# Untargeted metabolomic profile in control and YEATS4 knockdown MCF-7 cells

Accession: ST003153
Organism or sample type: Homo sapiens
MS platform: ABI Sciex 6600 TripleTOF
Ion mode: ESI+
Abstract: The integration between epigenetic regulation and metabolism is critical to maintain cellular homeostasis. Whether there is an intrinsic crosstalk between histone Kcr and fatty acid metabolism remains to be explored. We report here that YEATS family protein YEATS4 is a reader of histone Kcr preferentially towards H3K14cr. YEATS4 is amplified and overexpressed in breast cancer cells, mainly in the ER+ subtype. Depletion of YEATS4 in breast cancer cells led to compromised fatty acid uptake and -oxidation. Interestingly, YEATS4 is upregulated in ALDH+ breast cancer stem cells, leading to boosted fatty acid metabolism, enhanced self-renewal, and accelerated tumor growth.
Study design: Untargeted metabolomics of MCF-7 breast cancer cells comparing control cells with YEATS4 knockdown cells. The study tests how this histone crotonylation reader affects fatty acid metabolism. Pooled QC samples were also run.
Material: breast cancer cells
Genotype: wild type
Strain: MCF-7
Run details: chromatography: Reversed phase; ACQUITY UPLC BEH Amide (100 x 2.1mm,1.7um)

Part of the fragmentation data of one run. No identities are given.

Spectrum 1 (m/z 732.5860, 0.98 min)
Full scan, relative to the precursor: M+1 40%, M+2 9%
184.080 (86), 730.565 (4), 732.583 (100)

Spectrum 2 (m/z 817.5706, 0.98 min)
184.080 (41), 732.587 (100)

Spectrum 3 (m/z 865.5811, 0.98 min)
184.076 (100), 185.086 (27), 188.968 (13), 192.779 (13), 193.901 (13), 397.068 (27), 682.936 (27), 817.624 (27), 818.396 (27), 847.648 (27)

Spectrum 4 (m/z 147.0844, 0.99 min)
56.048 (67), 64.928 (100), 65.038 (33), 67.063 (33), 84.052 (33), 91.056 (33), 92.052 (67), 102.041 (33), 104.048 (33), 130.047 (100)

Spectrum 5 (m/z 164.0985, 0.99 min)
45.034 (8), 46.041 (8), 56.050 (16), 58.076 (8), 61.012 (8), 80.053 (24), 120.055 (16), 122.062 (16), 123.060 (32), 164.098 (100)

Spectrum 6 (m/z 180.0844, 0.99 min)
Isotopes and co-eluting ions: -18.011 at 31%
45.035 (55), 57.073 (13), 74.026 (19), 77.044 (13), 79.045 (26), 80.048 (13), 107.051 (19), 108.049 (13), 123.056 (100), 124.067 (32)

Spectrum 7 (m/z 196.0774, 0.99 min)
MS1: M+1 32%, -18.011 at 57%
45.035 (70), 79.042 (87), 80.056 (52), 89.063 (35), 107.064 (35), 108.048 (35), 117.048 (35), 123.063 (100), 124.067 (35), 133.045 (70)

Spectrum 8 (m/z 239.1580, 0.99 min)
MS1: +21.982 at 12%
45.033 (100), 67.054 (67), 70.064 (33), 79.019 (33), 89.063 (67), 92.058 (33), 97.024 (33), 107.031 (33), 152.076 (67), 183.082 (67)

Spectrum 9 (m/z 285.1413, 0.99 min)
69.033 (50), 81.059 (50), 83.060 (50), 85.030 (100), 93.074 (100), 121.067 (100), 129.060 (100), 181.026 (100), 214.100 (100), 268.110 (100)

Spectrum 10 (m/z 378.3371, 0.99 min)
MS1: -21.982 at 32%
62.969 (50), 70.068 (50), 99.106 (50), 129.023 (50), 133.076 (50), 135.082 (100), 179.114 (50), 272.261 (100), 304.211 (100), 316.305 (100)

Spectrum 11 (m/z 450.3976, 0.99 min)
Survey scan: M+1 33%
109.060 (20), 113.115 (20), 135.076 (20), 179.086 (20), 215.765 (20), 300.297 (20), 308.931 (20), 344.339 (40), 377.283 (40), 450.395 (100)

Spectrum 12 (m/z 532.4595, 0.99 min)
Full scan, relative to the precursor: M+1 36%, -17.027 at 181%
71.088 (60), 89.006 (20), 107.087 (20), 115.024 (40), 133.093 (20), 143.023 (100), 161.042 (20), 205.825 (20), 236.230 (20), 329.227 (40)

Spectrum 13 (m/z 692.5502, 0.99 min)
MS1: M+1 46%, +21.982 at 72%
61.036 (3), 85.116 (3), 86.099 (6), 140.053 (3), 143.016 (3), 174.833 (3), 184.078 (100), 236.870 (3), 310.102 (6), 692.559 (82)

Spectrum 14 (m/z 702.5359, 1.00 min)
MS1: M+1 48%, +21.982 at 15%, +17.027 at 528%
56.979 (2), 68.990 (2), 71.073 (2), 114.053 (2), 125.005 (2), 130.090 (2), 184.078 (100), 185.055 (2), 561.509 (26), 692.555 (12)

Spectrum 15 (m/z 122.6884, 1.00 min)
53.041 (7), 78.037 (34), 80.053 (100), 96.049 (2)

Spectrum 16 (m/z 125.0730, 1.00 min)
51.024 (3), 53.040 (5), 78.035 (32), 80.053 (100), 81.049 (7), 82.058 (3), 96.069 (4), 106.031 (3), 123.061 (19)

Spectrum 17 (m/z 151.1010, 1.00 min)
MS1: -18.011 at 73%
43.028 (16), 45.033 (100), 48.942 (16), 68.046 (16), 78.035 (31), 79.037 (16), 80.050 (31), 91.060 (31), 98.102 (16), 104.858 (16)

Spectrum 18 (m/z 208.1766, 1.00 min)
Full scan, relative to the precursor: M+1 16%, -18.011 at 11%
57.036 (7), 59.053 (7), 69.070 (11), 91.059 (59), 93.073 (7), 117.076 (15), 120.087 (11), 178.132 (11), 193.150 (28), 208.178 (100)

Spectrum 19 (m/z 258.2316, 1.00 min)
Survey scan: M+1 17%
57.071 (67), 84.083 (67), 95.089 (67), 105.071 (100), 117.077 (67), 119.977 (67), 131.087 (67), 208.182 (67), 241.108 (67), 258.229 (67)

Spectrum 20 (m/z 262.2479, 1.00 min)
43.054 (14), 52.018 (7), 57.073 (20), 70.071 (27), 71.092 (14), 72.075 (7), 88.078 (34), 102.093 (34), 200.206 (100), 262.251 (34)

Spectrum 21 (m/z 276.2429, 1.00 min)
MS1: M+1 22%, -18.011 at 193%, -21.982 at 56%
57.070 (17), 84.082 (100), 86.098 (25), 88.077 (25), 91.059 (48), 105.072 (70), 117.073 (56), 131.091 (25), 200.206 (25), 258.234 (92)

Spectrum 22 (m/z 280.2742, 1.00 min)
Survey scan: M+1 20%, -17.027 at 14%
55.054 (5), 57.073 (10), 58.074 (10), 66.045 (5), 101.062 (7), 149.029 (92), 150.031 (100), 174.070 (5), 201.058 (7), 202.054 (12)

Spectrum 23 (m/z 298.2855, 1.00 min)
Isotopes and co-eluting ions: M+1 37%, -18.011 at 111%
55.056 (52), 56.052 (89), 67.058 (39), 81.073 (39), 95.085 (52), 96.084 (52), 136.069 (52), 150.031 (52), 250.263 (52), 280.273 (100)

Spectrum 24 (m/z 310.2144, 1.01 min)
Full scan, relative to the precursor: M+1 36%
56.011 (13), 57.071 (26), 87.046 (26), 101.063 (51), 166.056 (26), 168.072 (26), 180.074 (26), 198.082 (26), 236.133 (38), 310.216 (100)

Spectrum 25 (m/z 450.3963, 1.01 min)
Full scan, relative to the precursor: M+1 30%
40.952 (9), 45.024 (9), 52.064 (9), 65.905 (9), 81.872 (9), 87.046 (9), 104.921 (9), 142.088 (9), 344.326 (38), 450.398 (100)

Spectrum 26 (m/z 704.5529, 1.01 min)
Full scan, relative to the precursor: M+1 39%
86.099 (3), 184.079 (100), 704.549 (78)

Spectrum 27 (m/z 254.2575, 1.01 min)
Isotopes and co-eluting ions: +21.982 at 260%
41.059 (33), 45.043 (33), 55.954 (33), 59.051 (67), 83.089 (33), 83.957 (33), 87.046 (100), 97.031 (33), 98.097 (33), 211.125 (67)

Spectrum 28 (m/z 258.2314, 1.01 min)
45.034 (29), 55.056 (43), 70.066 (29), 84.083 (43), 91.056 (43), 104.109 (29), 105.072 (100), 117.073 (72), 127.919 (29), 129.073 (29)

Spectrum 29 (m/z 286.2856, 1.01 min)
58.066 (50), 71.084 (50), 79.057 (75), 81.076 (50), 83.089 (50), 93.073 (100), 102.072 (25), 130.064 (50), 257.112 (50), 268.273 (75)

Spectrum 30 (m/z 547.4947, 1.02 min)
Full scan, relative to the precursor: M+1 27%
69.073 (16), 70.910 (16), 83.085 (16), 85.068 (16), 95.089 (16), 109.105 (16), 121.111 (23), 137.133 (16), 237.231 (23), 547.491 (100)

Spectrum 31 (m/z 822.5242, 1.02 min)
86.099 (5), 124.048 (5), 169.958 (5), 184.079 (100), 185.078 (8), 269.125 (5), 279.812 (5), 681.599 (13), 804.596 (13), 805.581 (8)

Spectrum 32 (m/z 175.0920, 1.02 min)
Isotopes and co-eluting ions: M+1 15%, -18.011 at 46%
44.051 (8), 77.041 (7), 103.058 (4), 104.054 (15), 128.054 (10), 130.068 (60), 132.047 (100), 146.064 (5), 157.080 (5), 158.068 (6)

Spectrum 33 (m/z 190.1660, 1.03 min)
67.038 (36), 91.057 (100), 104.054 (36), 118.071 (36), 120.048 (36), 121.094 (36), 130.071 (36), 131.070 (36), 141.063 (36), 172.079 (55)

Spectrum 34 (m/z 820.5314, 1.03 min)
86.096 (5), 97.907 (3), 116.839 (3), 184.078 (100), 549.503 (5), 679.602 (17), 765.561 (7), 793.501 (5), 802.569 (10), 803.608 (5)

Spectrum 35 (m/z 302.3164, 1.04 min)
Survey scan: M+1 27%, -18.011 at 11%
57.066 (9), 69.033 (14), 70.068 (9), 71.089 (9), 88.081 (14), 106.089 (14), 121.069 (14), 129.060 (14), 284.301 (23), 302.317 (100)

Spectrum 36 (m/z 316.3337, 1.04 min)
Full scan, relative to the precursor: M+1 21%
41.053 (4), 57.069 (6), 69.072 (4), 70.068 (4), 71.087 (4), 88.079 (20), 106.088 (13), 256.106 (8), 298.325 (10), 316.331 (100)

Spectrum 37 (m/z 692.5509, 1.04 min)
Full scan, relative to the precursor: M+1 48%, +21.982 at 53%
184.078 (100), 185.084 (2), 551.508 (2), 692.552 (45)

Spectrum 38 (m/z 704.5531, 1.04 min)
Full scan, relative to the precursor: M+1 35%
184.080 (100), 704.553 (70)

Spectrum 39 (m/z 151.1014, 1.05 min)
45.034 (100), 68.050 (13), 78.035 (13), 79.055 (13), 91.059 (13), 94.055 (13), 103.054 (13), 107.073 (13), 134.065 (13), 136.108 (13)

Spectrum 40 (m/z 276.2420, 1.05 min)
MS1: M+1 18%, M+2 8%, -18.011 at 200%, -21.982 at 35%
57.071 (44), 84.082 (73), 86.099 (29), 91.056 (75), 100.114 (33), 105.073 (85), 117.074 (85), 129.076 (15), 159.123 (18), 258.229 (100)

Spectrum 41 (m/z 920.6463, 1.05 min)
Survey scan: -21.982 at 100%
91.056 (23), 117.073 (23), 119.092 (23), 156.952 (23), 184.087 (23), 218.218 (23), 221.097 (23), 258.238 (34), 276.290 (23), 920.654 (100)

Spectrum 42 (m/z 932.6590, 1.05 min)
176.874 (18), 211.842 (18), 393.012 (18), 450.676 (18), 491.782 (18), 535.155 (18), 653.433 (18), 732.569 (27), 754.561 (100), 932.650 (37)

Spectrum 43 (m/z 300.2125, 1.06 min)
45.035 (59), 56.050 (21), 67.054 (19), 83.087 (15), 89.063 (100), 95.088 (15), 133.089 (45), 252.279 (31), 264.281 (25), 282.291 (50)

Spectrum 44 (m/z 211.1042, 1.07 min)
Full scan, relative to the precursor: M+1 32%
43.055 (6), 59.048 (3), 67.059 (3), 70.029 (3), 70.944 (3), 105.073 (6), 123.061 (6), 184.097 (9), 194.076 (12), 211.105 (100)

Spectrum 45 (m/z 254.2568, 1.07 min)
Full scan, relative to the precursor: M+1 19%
43.020 (33), 45.035 (33), 69.069 (100), 73.029 (67), 87.044 (67), 107.089 (67), 171.057 (67), 184.973 (67), 211.109 (67), 236.245 (67)

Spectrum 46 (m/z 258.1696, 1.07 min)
43.055 (14), 57.068 (14), 70.067 (100), 84.081 (14), 86.096 (14), 91.057 (28), 105.073 (14), 117.076 (21), 119.080 (14), 144.087 (74)

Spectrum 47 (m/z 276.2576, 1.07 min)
57.070 (55), 70.067 (29), 84.082 (87), 88.075 (34), 91.057 (63), 100.115 (29), 105.073 (80), 106.088 (41), 117.074 (100), 258.232 (96)

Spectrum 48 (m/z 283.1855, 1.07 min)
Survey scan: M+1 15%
45.036 (50), 60.020 (50), 67.053 (50), 85.032 (50), 89.062 (75), 91.057 (50), 100.078 (50), 109.105 (75), 114.967 (75), 276.290 (100)

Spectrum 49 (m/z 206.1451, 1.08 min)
58.065 (67), 59.052 (33), 64.929 (33), 66.953 (33), 69.072 (67), 74.027 (33), 76.079 (100), 92.915 (33), 188.140 (67), 204.183 (67)

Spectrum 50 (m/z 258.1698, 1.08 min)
43.054 (10), 52.999 (10), 57.070 (20), 68.900 (10), 70.067 (100), 71.003 (10), 84.084 (10), 91.057 (20), 100.118 (20), 144.089 (39)

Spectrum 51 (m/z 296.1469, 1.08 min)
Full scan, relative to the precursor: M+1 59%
43.019 (5), 57.069 (5), 59.051 (11), 79.055 (5), 79.973 (5), 88.075 (11), 149.029 (21), 150.081 (35), 270.286 (16), 288.305 (100)

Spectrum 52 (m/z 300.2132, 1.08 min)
45.034 (100), 55.058 (8), 67.057 (12), 69.069 (12), 70.073 (12), 89.062 (79), 133.087 (44), 252.279 (15), 264.278 (12), 282.293 (27)

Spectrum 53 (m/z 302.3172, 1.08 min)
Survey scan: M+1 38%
45.995 (25), 50.932 (12), 71.083 (25), 89.065 (25), 93.072 (25), 133.090 (25), 171.101 (25), 240.271 (25), 282.288 (25), 302.317 (100)

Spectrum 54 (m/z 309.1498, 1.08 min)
58.943 (20), 59.050 (40), 81.045 (20), 82.053 (20), 117.039 (100), 122.073 (60), 124.088 (40), 166.105 (40), 193.113 (100), 279.163 (40)

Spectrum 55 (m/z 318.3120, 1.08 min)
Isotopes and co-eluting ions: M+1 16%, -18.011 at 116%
49.910 (5), 88.077 (15), 99.073 (10), 102.095 (10), 193.113 (10), 212.243 (10), 256.270 (100), 282.269 (15), 300.294 (15), 318.311 (69)

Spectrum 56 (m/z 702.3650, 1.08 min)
86.098 (3), 184.076 (100), 561.503 (10)

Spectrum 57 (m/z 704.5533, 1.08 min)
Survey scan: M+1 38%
184.080 (100), 704.553 (69)

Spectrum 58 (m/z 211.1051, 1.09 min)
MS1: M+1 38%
81.064 (8), 82.912 (8), 99.060 (8), 118.074 (8), 123.063 (8), 143.048 (8), 148.043 (16), 184.091 (25), 194.079 (25), 211.106 (100)

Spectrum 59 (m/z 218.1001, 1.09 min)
59.000 (8), 70.069 (8), 74.026 (8), 88.078 (8), 95.088 (12), 102.095 (8), 118.069 (8), 128.054 (8), 144.082 (12), 145.079 (100)

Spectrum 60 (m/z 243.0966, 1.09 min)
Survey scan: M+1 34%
55.020 (18), 63.079 (9), 103.058 (18), 145.084 (26), 170.077 (18), 172.095 (44), 180.110 (26), 198.076 (100), 200.095 (18), 216.089 (18)
